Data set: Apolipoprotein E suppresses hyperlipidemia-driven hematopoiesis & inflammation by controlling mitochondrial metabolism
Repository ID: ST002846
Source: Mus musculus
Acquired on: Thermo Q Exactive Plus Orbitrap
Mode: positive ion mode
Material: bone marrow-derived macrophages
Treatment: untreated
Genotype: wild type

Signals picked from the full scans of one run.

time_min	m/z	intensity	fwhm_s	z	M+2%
2.32	282.093	6.8e4	69	-	-
2.32	238.048	6.1e4	19	-	-
2.34	138.938	2.7e5	163	-	-
2.34	409.183	1.3e5	9	-	-
2.34	453.209	9.4e4	9	-	-
2.34	241.118	9.2e4	10	-	-
2.34	388.254	8.6e4	10	-	-
2.34	432.280	8.0e4	9	-	-
2.34	497.236	6.3e4	7	-	-
2.34	133.076	6.2e4	33	-	-
2.37	120.966	1.1e6	66	1	-
2.37	202.969	1.9e5	154	-	-
2.37	365.157	1.6e5	10	-	-
2.37	305.157	1.5e5	12	-	-
2.37	321.131	1.5e5	12	-	-
2.37	301.187	1.4e5	156	-	-
2.37	300.201	1.2e5	10	-	-
2.37	344.228	1.1e5	10	-	-
2.37	349.183	8.6e4	10	-	-
2.37	393.209	5.6e4	7	-	-
2.40	165.051	1.5e6	9	-	-
2.40	122.081	1.4e6	41	-	-
2.40	199.001	1.3e6	138	1	39
2.40	101.071	1.2e6	9	-	-
2.40	222.055	1.2e6	36	1	-
2.40	247.167	1.1e6	166	-	-
2.40	90.055	1.0e6	9	-	-
2.40	281.090	5.2e5	133	-	-
2.40	206.077	4.4e5	35	1	-
2.40	199.999	4.1e5	171	1	5
2.40	222.005	3.7e5	29	1	-
2.40	237.979	3.6e5	29	1	19
2.40	241.049	3.0e5	29	1	-
2.40	217.105	2.3e5	23	1	-
2.40	261.131	2.2e5	16	1	-
2.40	277.105	1.9e5	16	-	-
2.40	233.078	1.2e5	21	-	-
2.40	278.955	1.2e5	23	-	-
2.40	364.142	1.1e5	118	-	-
2.40	265.116	1.1e5	125	-	-
